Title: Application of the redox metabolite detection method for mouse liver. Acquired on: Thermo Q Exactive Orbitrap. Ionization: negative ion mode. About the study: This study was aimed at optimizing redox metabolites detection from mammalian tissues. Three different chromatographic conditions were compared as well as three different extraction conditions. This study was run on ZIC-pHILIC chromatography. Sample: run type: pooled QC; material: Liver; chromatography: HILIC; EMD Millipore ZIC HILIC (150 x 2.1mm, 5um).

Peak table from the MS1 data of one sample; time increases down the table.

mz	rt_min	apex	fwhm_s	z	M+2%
308.982	10.58	3.1e4	5	-	-
326.989	10.58	3.1e4	10	-	-
377.018	10.58	2.9e4	5	-	-
216.916	10.58	2.8e4	18	-	-
654.997	10.58	2.6e4	6	-	-
437.034	10.58	2.6e4	9	-	-
322.045	10.60	3.1e5	13	1	-
379.033	10.60	3.5e4	14	-	-
268.983	10.60	3.3e4	12	-	-
355.089	10.62	3.0e5	15	-	-
174.947	10.62	2.1e5	20	-	-
254.913	10.62	1.8e5	12	-	-
275.022	10.62	1.2e5	9	-	-
118.952	10.62	1.1e5	39	-	-
237.989	10.62	7.6e4	11	-	-
420.022	10.62	5.5e4	11	-	-
337.078	10.62	4.9e4	14	-	-
519.052	10.62	4.6e4	11	-	-
136.950	10.62	4.5e4	28	-	-
260.892	10.62	3.8e4	20	-	-
291.012	10.62	3.7e4	9	-	-
414.846	10.62	3.2e4	11	-	-
274.025	10.62	3.1e4	9	-	-
232.893	10.62	3.0e4	21	-	-
318.877	10.62	2.9e4	11	-	-
288.997	10.62	2.8e4	14	-	-
272.947	10.62	2.7e4	4	-	-
334.880	10.64	9.8e4	10	-	-
292.923	10.64	9.6e4	9	-	-
453.066	10.64	8.3e4	11	1	-
236.903	10.64	7.4e4	11	-	-
198.918	10.65	1.5e5	18	-	-
412.883	10.65	1.4e5	12	-	-
263.944	10.65	7.6e4	16	-	-
136.962	10.65	6.9e4	33	-	-
252.973	10.65	4.6e4	12	-	-
596.919	10.65	4.3e4	10	-	-
574.938	10.65	4.3e4	9	-	-
158.925	10.65	3.8e4	11	-	-
330.871	10.65	3.2e4	16	-	-
